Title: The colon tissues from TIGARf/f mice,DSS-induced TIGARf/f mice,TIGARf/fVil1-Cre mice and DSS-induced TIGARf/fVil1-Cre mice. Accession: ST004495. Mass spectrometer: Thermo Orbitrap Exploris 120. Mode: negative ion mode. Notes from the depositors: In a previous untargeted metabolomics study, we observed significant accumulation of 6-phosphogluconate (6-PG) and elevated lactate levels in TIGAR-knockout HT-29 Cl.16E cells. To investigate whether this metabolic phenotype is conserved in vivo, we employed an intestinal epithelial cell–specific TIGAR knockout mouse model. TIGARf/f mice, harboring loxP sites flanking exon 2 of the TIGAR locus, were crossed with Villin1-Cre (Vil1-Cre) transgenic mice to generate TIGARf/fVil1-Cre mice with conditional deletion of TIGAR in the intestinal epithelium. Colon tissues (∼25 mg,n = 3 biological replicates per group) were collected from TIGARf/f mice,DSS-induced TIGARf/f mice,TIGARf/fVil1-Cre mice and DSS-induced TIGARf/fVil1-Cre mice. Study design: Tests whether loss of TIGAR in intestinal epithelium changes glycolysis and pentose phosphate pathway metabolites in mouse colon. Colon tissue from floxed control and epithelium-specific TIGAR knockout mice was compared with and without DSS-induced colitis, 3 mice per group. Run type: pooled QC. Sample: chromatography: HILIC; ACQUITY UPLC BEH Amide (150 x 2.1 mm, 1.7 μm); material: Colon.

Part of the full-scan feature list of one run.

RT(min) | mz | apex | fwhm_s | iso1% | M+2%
12.90 | 407.3275 | 3.0e5 | 47 | - | -
12.90 | 194.0571 | 1.7e5 | 45 | - | -
12.90 | 230.0241 | 1.6e5 | 50 | - | -
12.91 | 351.2643 | 1.1e5 | 44 | - | -
12.92 | 206.1631 | 2.2e5 | 62 | - | -
12.92 | 176.9837 | 1.5e5 | 50 | - | -
12.92 | 88.0040 | 1.2e5 | 45 | - | -
12.93 | 157.1234 | 4.5e5 | 47 | - | -
12.93 | 76.9700 | 4.5e5 | 12 | - | -
12.93 | 438.9230 | 1.5e5 | 58 | - | -
12.93 | 351.2199 | 1.2e5 | 43 | - | -
12.93 | 427.0861 | 1.0e5 | 37 | - | -
12.94 | 174.9067 | 1.2e5 | 42 | - | -
12.94 | 130.9312 | 1.0e5 | 44 | - | -
12.95 | 85.0043 | 1.0e6 | 6 | - | -
12.95 | 176.9063 | 1.1e5 | 45 | - | -
12.95 | 161.0217 | 1.1e5 | 9 | - | -
12.95 | 144.1111 | 1.1e5 | 46 | - | -
12.96 | 276.0296 | 3.8e5 | 63 | - | -
12.96 | 203.0818 | 2.1e5 | 31 | - | -
12.96 | 278.9974 | 1.4e5 | 49 | - | -
12.97 | 352.8832 | 1.1e5 | 83 | - | -
12.98 | 203.0869 | 3.6e5 | 31 | - | -
12.98 | 279.0292 | 1.6e5 | 66 | - | -
12.98 | 201.0201 | 1.6e5 | 47 | - | -
12.98 | 300.9792 | 1.3e5 | 66 | - | -
12.98 | 458.0806 | 1.2e5 | 44 | - | -
12.98 | 133.0268 | 1.1e5 | 4 | - | -
13.03 | 269.2485 | 1.6e5 | 47 | - | -
13.05 | 177.0921 | 1.3e5 | 43 | - | -
13.06 | 320.2208 | 1.2e5 | 40 | - | -
13.07 | 145.0269 | 2.0e5 | 2 | - | -
13.07 | 133.0269 | 1.1e5 | 9 | - | -
13.09 | 155.0325 | 1.7e5 | 20 | - | -
13.10 | 94.9806 | 1.1e6 | 5 | - | -
13.10 | 420.9121 | 1.0e5 | 50 | - | -
13.11 | 214.0291 | 9.9e4 | 23 | - | -
13.12 | 171.1390 | 1.8e5 | 46 | - | -
13.12 | 197.0568 | 1.1e5 | 34 | - | -
13.13 | 115.0765 | 1.7e5 | 46 | - | -
13.14 | 76.9700 | 3.9e5 | 4 | - | -
13.16 | 145.0268 | 1.9e5 | 2 | - | -
13.17 | 94.9806 | 1.0e6 | 4 | - | -
13.20 | 186.1136 | 2.5e5 | 2 | - | -
13.21 | 314.9278 | 8.9e5 | 60 | - | -
13.21 | 396.8762 | 2.6e5 | 56 | 24 | -
13.21 | 456.8427 | 2.0e5 | 53 | 27 | -
13.21 | 315.9273 | 1.6e5 | 56 | - | -
13.21 | 496.8357 | 1.5e5 | 11 | - | -
13.21 | 434.8870 | 1.4e5 | 32 | - | -
13.21 | 474.8535 | 1.1e5 | 54 | - | -
13.22 | 336.9098 | 7.9e5 | 55 | 17 | 13
13.22 | 117.9287 | 6.1e5 | 14 | - | -
13.22 | 360.9454 | 3.0e5 | 77 | - | -
13.22 | 418.9127 | 2.7e5 | 26 | 24 | -
13.22 | 358.8910 | 2.6e5 | 21 | 19 | -
13.22 | 414.8866 | 1.8e5 | 44 | - | -
13.22 | 440.8950 | 1.4e5 | 24 | - | -
13.22 | 442.9487 | 1.3e5 | 68 | - | -
13.22 | 436.8691 | 1.1e5 | 28 | - | -
13.23 | 396.9305 | 1.6e5 | 40 | - | -
13.24 | 518.8715 | 1.0e5 | 13 | - | -
13.30 | 117.9287 | 5.7e5 | 10 | - | -
13.30 | 244.8972 | 4.1e5 | 13 | - | -
13.32 | 198.9043 | 3.1e5 | 13 | - | -
13.35 | 121.0157 | 1.1e5 | 3 | - | -
13.35 | 133.0268 | 1.1e5 | 4 | - | -
13.37 | 119.0170 | 6.0e5 | 5 | - | -
13.45 | 119.0170 | 5.7e5 | 4 | - | -
13.53 | 145.0268 | 2.2e5 | 2 | - | -
13.53 | 161.0217 | 1.1e5 | 4 | - | -
13.54 | 119.0170 | 6.0e5 | 9 | - | -
13.54 | 117.9287 | 5.5e5 | 10 | - | -
13.61 | 119.9470 | 3.9e5 | 18 | - | -
13.62 | 85.0043 | 9.3e5 | 7 | - | -
13.63 | 117.9287 | 5.5e5 | 2 | - | -
13.66 | 119.0170 | 5.6e5 | 6 | - | -
13.71 | 117.9287 | 5.5e5 | 6 | - | -
13.71 | 119.9470 | 4.2e5 | 13 | - | -
13.71 | 133.0268 | 1.1e5 | 3 | - | -
13.71 | 161.0217 | 1.0e5 | 4 | - | -
13.80 | 145.0268 | 2.1e5 | 2 | - | -
13.80 | 160.0377 | 2.1e5 | 2 | - | -
13.81 | 117.9287 | 5.9e5 | 8 | - | -
13.82 | 85.0043 | 9.3e5 | 7 | - | -
13.89 | 85.0043 | 9.2e5 | 2 | - | -
13.89 | 133.0268 | 1.3e5 | 3 | - | -
13.90 | 117.9287 | 5.6e5 | 2 | - | -
13.97 | 119.9470 | 4.4e5 | 7 | - | -
13.98 | 80.0016 | 1.9e5 | 2 | - | -
14.03 | 203.0868 | 3.0e5 | 34 | - | -
14.07 | 117.0207 | 1.3e5 | 2 | - | -
14.15 | 117.9287 | 5.7e5 | 4 | - | -
14.16 | 160.0377 | 2.1e5 | 2 | - | -
14.16 | 80.0016 | 1.4e5 | 2 | - | -
14.16 | 133.0268 | 1.0e5 | 4 | - | -
14.20 | 117.9287 | 5.9e5 | 2 | - | -
14.24 | 117.9287 | 5.6e5 | 4 | - | -
14.25 | 145.0268 | 2.2e5 | 2 | - | -
14.25 | 80.0016 | 1.6e5 | 2 | - | -
14.25 | 161.0217 | 1.3e5 | 4 | - | -
14.34 | 144.0316 | 1.2e5 | 2 | - | -
14.35 | 119.9470 | 4.1e5 | 22 | - | -
14.46 | 119.9470 | 4.2e5 | 7 | - | -
14.47 | 117.9287 | 6.1e5 | 12 | - | -
14.51 | 119.9470 | 4.1e5 | 8 | - | -
14.52 | 85.0043 | 1.0e6 | 10 | - | -
14.52 | 145.0269 | 2.0e5 | 2 | - | -
14.52 | 80.0016 | 1.6e5 | 2 | - | -
14.52 | 146.0347 | 1.4e5 | 2 | - | -
14.53 | 117.9287 | 5.7e5 | 4 | - | -
14.56 | 117.9287 | 6.1e5 | 14 | - | -
14.61 | 203.0868 | 2.8e5 | 8 | - | -
14.61 | 80.0016 | 1.6e5 | 2 | - | -
14.67 | 119.9470 | 4.2e5 | 4 | - | -
14.70 | 145.0268 | 2.0e5 | 2 | - | -
14.70 | 161.0218 | 1.3e5 | 4 | - | -
14.71 | 85.0043 | 1.2e6 | 13 | - | -
14.77 | 119.9470 | 4.2e5 | 11 | - | -
14.81 | 117.9287 | 5.7e5 | 3 | - | -
